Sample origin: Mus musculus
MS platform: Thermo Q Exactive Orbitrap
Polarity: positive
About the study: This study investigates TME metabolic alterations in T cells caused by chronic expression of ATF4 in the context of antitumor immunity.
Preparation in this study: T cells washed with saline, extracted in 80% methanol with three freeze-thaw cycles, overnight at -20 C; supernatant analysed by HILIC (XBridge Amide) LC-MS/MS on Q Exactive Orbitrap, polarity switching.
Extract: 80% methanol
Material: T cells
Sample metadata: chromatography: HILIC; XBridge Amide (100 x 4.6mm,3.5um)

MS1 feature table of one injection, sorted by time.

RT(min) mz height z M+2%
8.16 191.175 6.2e4 - -
8.16 164.080 3.6e4 - -
8.16 144.113 2.5e4 - -
8.16 105.070 2.3e4 - -
8.16 85.084 1.9e4 - -
8.16 152.143 1.8e4 - -
8.16 161.107 1.6e4 - -
8.19 118.082 1.3e5 - -
8.19 178.143 1.0e5 - -
8.19 214.191 7.0e4 - -
8.19 118.122 5.2e4 - -
8.19 237.987 2.7e4 - -
8.19 271.201 2.6e4 - -
8.19 194.129 2.2e4 - -
8.19 195.160 1.9e4 - -
8.21 144.102 4.0e5 - -
8.21 78.956 1.3e5 - -
8.21 202.155 1.1e5 - -
8.21 201.159 8.0e4 - -
8.21 271.237 6.6e4 - -
8.21 245.233 6.3e4 - -
8.21 206.040 5.5e4 - -
8.21 132.120 4.3e4 - -
8.21 118.101 4.2e4 - -
8.21 112.076 3.6e4 - -
8.21 162.083 2.7e4 - -
8.21 255.243 2.7e4 - -
8.21 135.084 2.5e4 - -
8.21 96.928 2.2e4 - -
8.21 103.123 2.1e4 - -
8.21 135.003 1.8e4 - -
8.24 263.244 2.1e5 1 -
8.24 235.165 1.2e5 - -
8.24 222.014 7.1e4 - -
8.24 119.083 6.0e4 - -
8.24 375.248 4.6e4 - -
8.24 145.049 4.6e4 - -
8.24 166.107 4.3e4 - -
8.24 512.489 4.2e4 - -
8.24 178.086 3.6e4 - -
